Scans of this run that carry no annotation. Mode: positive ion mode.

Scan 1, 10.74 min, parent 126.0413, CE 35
| MZ | I(rel) |
| :--- | :--- |
| 76.0883 | 211 |
| 101.0255 | 771 |
| 102.0223 | 999 |
| 103.0257 | 821 |
| 119.0361 | 686 |
| 120.0326 | 431 |
| 121.0153 | 962 |
| 121.0361 | 435 |

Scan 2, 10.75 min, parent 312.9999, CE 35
| MZ | I(rel) |
| :--- | :--- |
| 91.0547 | 999 |
| 133.0351 | 397 |
| 149.0235 | 347 |
| 151.0455 | 220 |
| 175.0454 | 333 |
| 187.0452 | 303 |
| 193.1343 | 211 |
| 201.0604 | 221 |
| 213.9543 | 215 |
| 217.0559 | 273 |
| 251.9940 | 250 |
| 295.0877 | 668 |
| 301.9786 | 266 |
| 308.0573 | 455 |

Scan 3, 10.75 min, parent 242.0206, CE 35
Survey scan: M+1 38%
| MZ | I(rel) |
| :--- | :--- |
| 152.9653 | 225 |
| 170.9757 | 305 |
| 172.9728 | 366 |
| 177.9779 | 285 |
| 180.0325 | 256 |
| 180.1747 | 459 |
| 195.9712 | 507 |
| 195.9885 | 637 |
| 196.0125 | 374 |
| 214.8310 | 229 |
| 214.8437 | 999 |
| 218.9865 | 446 |
| 219.0278 | 225 |
| 226.1804 | 280 |

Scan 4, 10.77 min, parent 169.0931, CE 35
| MZ | I(rel) |
| :--- | :--- |
| 74.9316 | 96 |
| 75.0762 | 17 |
| 89.0424 | 26 |
| 102.0223 | 12 |
| 104.0742 | 761 |
| 105.9962 | 72 |
| 122.0846 | 486 |
| 124.0064 | 999 |
| 133.9683 | 37 |
| 146.0106 | 12 |
| 146.0308 | 13 |
| 151.0826 | 252 |
| 151.9785 | 50 |
| 169.0932 | 300 |

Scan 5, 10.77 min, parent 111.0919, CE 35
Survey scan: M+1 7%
| MZ | I(rel) |
| :--- | :--- |
| 70.0658 | 162 |
| 111.0920 | 999 |

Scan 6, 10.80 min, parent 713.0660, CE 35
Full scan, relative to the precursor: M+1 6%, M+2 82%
| MZ | I(rel) |
| :--- | :--- |
| 71.0378 | 197 |
| 88.0641 | 423 |
| 90.0611 | 185 |
| 177.0435 | 910 |
| 179.0405 | 913 |
| 181.0375 | 225 |
| 283.0497 | 336 |
| 285.0467 | 978 |
| 287.0438 | 679 |
| 336.0528 | 260 |
| 338.0500 | 999 |
| 340.0471 | 779 |
| 342.0446 | 140 |
| 393.0504 | 112 |

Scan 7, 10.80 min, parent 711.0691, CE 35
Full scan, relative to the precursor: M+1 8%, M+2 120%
| MZ | I(rel) |
| :--- | :--- |
| 71.0378 | 144 |
| 88.0641 | 395 |
| 90.0612 | 80 |
| 177.0435 | 999 |
| 179.0405 | 559 |
| 181.0379 | 56 |
| 232.0438 | 39 |
| 283.0498 | 527 |
| 285.0466 | 665 |
| 287.0439 | 189 |
| 336.0528 | 403 |
| 338.0501 | 780 |
| 340.0471 | 277 |
| 391.0528 | 69 |

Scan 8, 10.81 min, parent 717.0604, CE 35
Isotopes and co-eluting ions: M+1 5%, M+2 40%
| MZ | I(rel) |
| :--- | :--- |
| 71.0378 | 148 |
| 73.0348 | 110 |
| 88.0642 | 364 |
| 90.0611 | 260 |
| 177.0437 | 374 |
| 179.0406 | 999 |
| 181.0376 | 612 |
| 285.0470 | 546 |
| 287.0439 | 842 |
| 289.0408 | 409 |
| 338.0503 | 304 |
| 340.0473 | 826 |
| 342.0446 | 660 |
| 344.0425 | 155 |

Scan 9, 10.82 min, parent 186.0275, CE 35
| MZ | I(rel) |
| :--- | :--- |
| 62.9486 | 74 |
| 105.0753 | 31 |
| 116.1073 | 38 |
| 120.0145 | 31 |
| 121.9852 | 499 |
| 127.0251 | 30 |
| 138.9989 | 29 |
| 139.9957 | 999 |
| 144.1021 | 30 |
| 145.0011 | 127 |
| 163.0117 | 221 |
| 163.0188 | 42 |
| 170.1176 | 34 |
| 186.0282 | 26 |

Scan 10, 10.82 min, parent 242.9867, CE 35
| MZ | I(rel) |
| :--- | :--- |
| 74.9442 | 443 |
| 78.9491 | 470 |
| 95.0497 | 999 |
| 154.0624 | 387 |
| 162.0015 | 419 |
| 170.9756 | 503 |
| 175.9810 | 623 |
| 185.0452 | 571 |
| 193.9916 | 650 |
| 196.9720 | 554 |
| 226.1807 | 789 |
| 226.9043 | 523 |

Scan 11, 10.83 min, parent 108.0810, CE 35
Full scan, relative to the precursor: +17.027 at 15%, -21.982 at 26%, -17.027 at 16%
| MZ | I(rel) |
| :--- | :--- |
| 50.0245 | 12 |
| 70.0658 | 28 |
| 71.0737 | 16 |
| 108.0811 | 999 |

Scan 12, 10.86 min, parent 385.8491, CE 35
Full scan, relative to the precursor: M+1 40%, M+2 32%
| MZ | I(rel) |
| :--- | :--- |
| 59.0897 | 710 |
| 97.0387 | 739 |
| 182.0711 | 910 |
| 198.0276 | 815 |
| 209.0058 | 957 |
| 224.1905 | 873 |
| 274.7516 | 949 |
| 292.9224 | 999 |
| 340.0286 | 797 |

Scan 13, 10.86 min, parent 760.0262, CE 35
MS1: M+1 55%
| MZ | I(rel) |
| :--- | :--- |
| 57.0224 | 442 |
| 78.9116 | 442 |
| 221.9583 | 427 |
| 234.9892 | 549 |
| 236.9866 | 999 |
| 260.7431 | 465 |
| 301.9764 | 997 |
| 317.8843 | 444 |
| 333.0069 | 740 |
| 348.1907 | 542 |
| 426.8382 | 472 |
| 442.3582 | 471 |
| 514.6821 | 540 |
| 735.8395 | 543 |

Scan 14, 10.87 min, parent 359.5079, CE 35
| MZ | I(rel) |
| :--- | :--- |
| 86.9084 | 828 |
| 111.9351 | 869 |
| 198.0775 | 946 |
| 241.2851 | 999 |
| 290.0901 | 877 |

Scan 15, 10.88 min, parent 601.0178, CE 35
| MZ | I(rel) |
| :--- | :--- |
| 88.0642 | 383 |
| 126.9442 | 282 |
| 177.0435 | 403 |
| 217.9241 | 500 |
| 217.9367 | 999 |
| 273.8273 | 250 |
| 283.0496 | 427 |
| 328.2451 | 288 |
| 336.0527 | 544 |
| 411.2524 | 273 |
| 463.3792 | 238 |
| 566.0087 | 319 |

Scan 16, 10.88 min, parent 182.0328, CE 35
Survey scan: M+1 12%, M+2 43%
| MZ | I(rel) |
| :--- | :--- |
| 58.9542 | 90 |
| 99.9709 | 22 |
| 99.9803 | 124 |
| 117.9907 | 755 |
| 136.0010 | 999 |
| 141.0064 | 119 |
| 154.0102 | 31 |
| 159.0170 | 191 |
| 177.0261 | 13 |

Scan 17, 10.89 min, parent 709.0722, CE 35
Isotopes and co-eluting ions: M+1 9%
| MZ | I(rel) |
| :--- | :--- |
| 71.0378 | 135 |
| 88.0642 | 338 |
| 90.0611 | 35 |
| 105.0908 | 28 |
| 177.0435 | 999 |
| 179.0405 | 288 |
| 194.0698 | 24 |
| 230.0471 | 69 |
| 232.0441 | 25 |
| 283.0498 | 649 |
| 285.0468 | 406 |
| 336.0529 | 598 |
| 338.0499 | 566 |
| 389.0573 | 24 |

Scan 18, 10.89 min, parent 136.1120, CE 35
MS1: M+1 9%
| MZ | I(rel) |
| :--- | :--- |
| 121.0887 | 16 |
| 136.1121 | 999 |

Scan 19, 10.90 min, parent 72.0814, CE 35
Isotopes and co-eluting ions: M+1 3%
| MZ | I(rel) |
| :--- | :--- |
| 55.0550 | 142 |
| 57.0581 | 54 |
| 72.0814 | 999 |

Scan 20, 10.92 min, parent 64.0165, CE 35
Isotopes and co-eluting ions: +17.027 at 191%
| MZ | I(rel) |
| :--- | :--- |
| 56.1243 | 548 |
| 56.5806 | 536 |
| 59.2950 | 519 |
| 64.0189 | 999 |

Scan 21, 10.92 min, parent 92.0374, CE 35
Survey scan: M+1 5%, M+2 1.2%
| MZ | I(rel) |
| :--- | :--- |
| 52.0190 | 999 |
| 65.0267 | 262 |
| 85.8814 | 83 |
| 92.0373 | 168 |

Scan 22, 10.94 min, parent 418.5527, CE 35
| MZ | I(rel) |
| :--- | :--- |
| 61.9098 | 759 |
| 72.0381 | 990 |
| 72.1023 | 999 |
| 90.0208 | 811 |
| 304.7583 | 925 |
| 322.3221 | 944 |
| 400.1104 | 908 |
| 411.4323 | 878 |

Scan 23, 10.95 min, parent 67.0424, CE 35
| MZ | I(rel) |
| :--- | :--- |
| 54.7175 | 999 |
| 59.0368 | 831 |
| 59.6510 | 948 |
| 62.2893 | 951 |
| 63.7479 | 797 |
| 65.0367 | 959 |
| 67.0424 | 977 |

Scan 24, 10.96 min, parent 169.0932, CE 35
| MZ | I(rel) |
| :--- | :--- |
| 74.9316 | 84 |
| 75.0761 | 33 |
| 89.0424 | 34 |
| 104.0742 | 999 |
| 105.9962 | 53 |
| 122.0846 | 667 |
| 123.0803 | 14 |
| 124.0065 | 681 |
| 133.9680 | 26 |
| 146.0304 | 21 |
| 151.0827 | 390 |
| 151.9786 | 62 |
| 152.1181 | 15 |
| 169.0932 | 417 |

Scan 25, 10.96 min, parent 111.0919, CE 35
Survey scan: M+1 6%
| MZ | I(rel) |
| :--- | :--- |
| 70.0658 | 165 |
| 111.0920 | 999 |

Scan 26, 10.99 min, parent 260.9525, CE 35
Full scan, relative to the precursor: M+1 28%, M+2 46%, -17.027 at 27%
| MZ | I(rel) |
| :--- | :--- |
| 54.9603 | 149 |
| 95.0496 | 287 |
| 105.1438 | 142 |
| 117.1120 | 178 |
| 182.1515 | 149 |
| 185.0453 | 203 |
| 190.9391 | 244 |
| 191.9396 | 451 |
| 196.9446 | 234 |
| 214.9565 | 999 |
| 237.9685 | 145 |
| 243.0861 | 252 |

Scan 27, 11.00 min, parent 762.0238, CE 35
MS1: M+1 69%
| MZ | I(rel) |
| :--- | :--- |
| 65.0046 | 754 |
| 112.1279 | 860 |
| 118.8923 | 892 |
| 139.8851 | 836 |
| 178.8045 | 798 |
| 197.8545 | 789 |
| 226.9125 | 938 |
| 327.9629 | 999 |
| 348.3562 | 888 |
| 474.0894 | 841 |
| 732.0480 | 905 |

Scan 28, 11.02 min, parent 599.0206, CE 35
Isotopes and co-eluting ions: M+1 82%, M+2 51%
| MZ | I(rel) |
| :--- | :--- |
| 51.0670 | 517 |
| 55.0374 | 539 |
| 82.8682 | 572 |
| 318.7867 | 628 |
| 431.3835 | 787 |
| 581.2443 | 999 |

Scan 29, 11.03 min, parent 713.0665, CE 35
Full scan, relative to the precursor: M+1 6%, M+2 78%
| MZ | I(rel) |
| :--- | :--- |
| 71.0379 | 199 |
| 73.0348 | 87 |
| 88.0642 | 559 |
| 90.0613 | 168 |
| 177.0436 | 845 |
| 179.0406 | 999 |
| 181.0379 | 188 |
| 283.0500 | 368 |
| 285.0470 | 849 |
| 287.0441 | 535 |
| 336.0529 | 249 |
| 338.0502 | 773 |
| 340.0476 | 842 |
| 342.0443 | 130 |

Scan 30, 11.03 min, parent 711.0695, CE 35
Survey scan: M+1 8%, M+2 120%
| MZ | I(rel) |
| :--- | :--- |
| 71.0378 | 177 |
| 88.0642 | 369 |
| 90.0613 | 82 |
| 177.0436 | 999 |
| 179.0407 | 612 |
| 181.0379 | 64 |
| 220.0872 | 91 |
| 230.0476 | 50 |
| 283.0496 | 509 |
| 285.0468 | 635 |
| 287.0432 | 144 |
| 336.0533 | 379 |
| 338.0500 | 740 |
| 340.0474 | 274 |

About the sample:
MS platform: Q Exactive
Preparation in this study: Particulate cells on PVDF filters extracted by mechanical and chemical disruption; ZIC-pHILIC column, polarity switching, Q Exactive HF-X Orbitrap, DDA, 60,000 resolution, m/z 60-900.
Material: marine particulate matter on filter
Time: 0 hours
Treatment: 13C7,15N-labelled homarine
Setting: Puget Sound seawater, 8 m depth, summer
Latitude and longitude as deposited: 48.15 N, 123.01 W
Dose: 90 nM
Method: HILIC positive mode DDA
Project: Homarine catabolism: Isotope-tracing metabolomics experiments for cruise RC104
